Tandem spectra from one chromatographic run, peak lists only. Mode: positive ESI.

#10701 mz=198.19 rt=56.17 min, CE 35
  180.011 (91)
  135.107 (28)
  121.089 (77)
  113.966 (31)
  110.967 (35)
  106.982 (76)
  100.018 (35)
  96.919 (92)
  94.986 (47)
  93.051 (29)
  82.970 (100)
  81.026 (35)
  79.029 (21)
  69.053 (22)

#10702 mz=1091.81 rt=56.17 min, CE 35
  1055.111 (14)
  929.177 (100)
  846.223 (33)
  827.124 (14)
  734.073 (8)
  366.262 (26)

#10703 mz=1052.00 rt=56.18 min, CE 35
  1039.609 (10)
  1033.970 (25)
  1027.309 (19)
  1019.907 (100)
  996.618 (50)
  989.906 (12)
  910.355 (9)
  900.020 (31)
  855.147 (7)
  840.641 (10)
  744.833 (14)
  742.725 (26)
  723.247 (9)
  534.582 (53)

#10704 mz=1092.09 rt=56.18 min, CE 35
  985.715 (20)
  908.907 (22)
  752.319 (100)
  578.727 (37)
  497.897 (29)

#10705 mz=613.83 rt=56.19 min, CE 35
  596.109 (14)
  594.856 (38)
  586.933 (34)
  569.071 (17)
  565.021 (37)
  517.426 (100)
  455.321 (14)
  433.474 (57)
  415.379 (71)
  400.256 (27)
  396.845 (17)
  303.286 (38)
  221.866 (12)
  219.044 (20)

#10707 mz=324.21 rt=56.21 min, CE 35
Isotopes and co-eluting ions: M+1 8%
  268.222 (100)
  212.032 (3)

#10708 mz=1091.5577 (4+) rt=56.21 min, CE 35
  1998.612 (4)
  1995.492 (15)
  1994.245 (13)
  1990.440 (21)
  1974.991 (100)
  1972.332 (21)
  1968.290 (23)
  1962.741 (33)
  1951.739 (10)
  1950.223 (15)
  1948.681 (23)
  1944.442 (4)
  1926.360 (4)
  1883.240 (6)

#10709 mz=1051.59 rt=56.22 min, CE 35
  1003.959 (16)
  1001.229 (100)
  984.658 (43)
  974.126 (10)
  955.197 (88)
  938.635 (39)
  807.792 (29)
  508.020 (18)

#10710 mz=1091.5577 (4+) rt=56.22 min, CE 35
  1993.371 (7)
  1990.353 (16)
  1983.249 (41)
  1981.227 (100)
  1980.537 (37)
  1979.155 (14)
  1978.483 (7)
  1977.005 (8)
  1963.861 (6)
  1960.533 (6)
  1957.536 (6)
  1952.135 (19)
  1300.328 (11)
  1139.314 (16)

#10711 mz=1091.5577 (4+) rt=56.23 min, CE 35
  1999.944 (52)
  1993.188 (18)
  1991.761 (58)
  1990.538 (22)
  1987.504 (16)
  1984.658 (20)
  1968.006 (31)
  1966.787 (26)
  1957.167 (100)
  1945.292 (15)
  1932.923 (14)
  1876.507 (59)
  1863.072 (72)
  1861.327 (28)

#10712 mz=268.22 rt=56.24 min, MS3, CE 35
  252.089 (6)
  212.074 (100)

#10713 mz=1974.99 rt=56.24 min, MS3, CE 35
  1969.247 (100)
  1967.845 (17)
  1946.323 (28)
  1936.733 (38)
  1933.716 (10)
  1930.091 (40)
  1924.877 (10)
  1917.045 (20)
  1914.419 (48)
  1912.552 (9)
  1905.883 (38)
  1894.147 (9)
  1867.875 (36)
  1828.572 (21)

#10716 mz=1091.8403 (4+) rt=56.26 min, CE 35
  1997.294 (100)
  1996.688 (77)
  1995.875 (23)
  1994.613 (22)
  1987.982 (67)
  1982.749 (18)
  1975.635 (16)
  1959.372 (11)
  1935.715 (10)
  1929.091 (21)
  1910.602 (12)
  1909.449 (12)
  1893.196 (10)
  1054.867 (13)

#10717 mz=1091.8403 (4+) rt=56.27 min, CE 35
  1986.003 (27)
  1978.081 (100)
  1976.804 (27)
  1974.668 (17)
  1969.841 (29)
  1954.794 (13)
  1951.941 (13)
  1942.198 (11)
  1930.516 (16)
  1906.119 (26)
  1904.985 (17)
  1870.091 (11)
  1856.004 (55)
  1105.674 (10)

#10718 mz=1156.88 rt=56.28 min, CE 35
  1130.271 (60)
  1121.546 (12)
  1116.210 (64)
  1101.549 (62)
  1096.507 (88)
  1092.627 (10)
  1091.745 (48)
  1037.005 (56)
  842.816 (17)
  815.062 (100)
  802.376 (40)
  682.782 (17)
  603.070 (18)
  600.844 (27)

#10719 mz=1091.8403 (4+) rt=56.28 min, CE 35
  1998.345 (64)
  1993.400 (100)
  1988.469 (6)
  1980.925 (20)
  1977.828 (9)
  1977.107 (80)
  1969.886 (11)
  1956.949 (57)
  1948.395 (8)
  1936.119 (6)
  1930.061 (34)
  1918.404 (42)
  1907.879 (7)
  1851.740 (6)

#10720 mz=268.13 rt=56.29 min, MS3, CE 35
  252.106 (5)
  212.061 (100)
  184.131 (1)

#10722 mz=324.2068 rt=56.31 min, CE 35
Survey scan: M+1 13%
  306.228 (1)
  268.187 (100)
  212.067 (4)

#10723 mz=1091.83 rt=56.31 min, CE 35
  1051.529 (100)
  1015.775 (25)
  989.607 (28)
  966.799 (19)
  780.472 (66)
  741.040 (89)
  427.709 (20)

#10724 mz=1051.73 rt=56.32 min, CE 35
  1049.849 (50)
  1034.282 (8)
  1028.922 (39)
  1006.896 (44)
  993.906 (12)
  989.809 (44)
  920.686 (13)
  821.505 (100)
  553.899 (17)

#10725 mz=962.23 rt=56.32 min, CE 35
  944.635 (21)
  943.656 (39)
  940.176 (100)
  875.805 (14)
  871.423 (57)
  853.917 (85)
  850.843 (23)
  841.670 (30)
  735.106 (8)

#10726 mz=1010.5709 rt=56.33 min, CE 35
  879.405 (100)
  469.894 (20)

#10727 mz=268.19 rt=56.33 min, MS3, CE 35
  252.101 (5)
  212.140 (100)

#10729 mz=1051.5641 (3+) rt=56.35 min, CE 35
  1997.270 (67)
  1995.429 (27)
  1991.813 (19)
  1987.245 (40)
  1982.945 (24)
  1976.789 (34)
  1968.733 (41)
  1964.246 (20)
  1947.415 (24)
  1924.472 (100)
  1895.859 (32)
  1861.299 (19)
  1110.453 (22)
  973.594 (16)

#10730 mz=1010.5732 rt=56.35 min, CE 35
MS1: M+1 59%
  969.096 (57)
  967.788 (29)
  967.152 (7)
  956.007 (34)
  930.312 (15)
  897.224 (13)
  879.265 (100)
  851.339 (9)
  810.804 (31)
  787.949 (12)
  703.163 (10)
  673.730 (8)
  652.691 (7)
  341.083 (13)

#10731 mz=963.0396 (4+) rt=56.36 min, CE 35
  1999.174 (100)
  1992.665 (47)
  1985.134 (35)
  1977.408 (69)
  1967.793 (34)
  1959.695 (62)
  1916.855 (24)
  1912.281 (54)
  1207.158 (36)
  1137.468 (39)
  1037.338 (27)
  1036.317 (25)
  934.223 (41)
  919.366 (28)

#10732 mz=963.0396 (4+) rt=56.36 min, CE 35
  1998.935 (15)
  1995.602 (64)
  1991.578 (11)
  1982.663 (15)
  1979.660 (100)
  1974.899 (70)
  1967.205 (10)
  1815.072 (18)
  1207.185 (28)
  1195.284 (14)
  1137.229 (13)
  933.950 (23)
  933.113 (24)
  900.582 (18)

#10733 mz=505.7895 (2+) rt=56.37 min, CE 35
  879.503 (100)
  862.292 (10)
  780.380 (13)
  673.297 (26)
  652.346 (19)
  545.296 (60)
  488.405 (5)
  482.798 (5)
  466.264 (46)
  440.098 (16)
  426.233 (9)
  358.973 (11)
  341.312 (5)
  338.133 (11)

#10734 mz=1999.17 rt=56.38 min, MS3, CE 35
  1996.860 (6)
  1986.332 (100)
  1984.906 (16)
  1974.597 (7)
  1972.210 (7)
  1969.009 (28)
  1968.372 (7)
  1962.009 (7)
  1955.873 (13)
  1925.201 (7)
  1892.949 (24)
  1887.550 (4)
  1863.136 (9)
  1847.679 (7)

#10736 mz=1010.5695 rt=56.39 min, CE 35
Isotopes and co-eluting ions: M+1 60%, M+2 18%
  875.676 (100)

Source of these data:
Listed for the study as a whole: food metagenome, blank sample
Mass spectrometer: LTQ-FT (Thermo Fisher Scientific)
Sample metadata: organism: food metagenome; food: Yogurt
Title: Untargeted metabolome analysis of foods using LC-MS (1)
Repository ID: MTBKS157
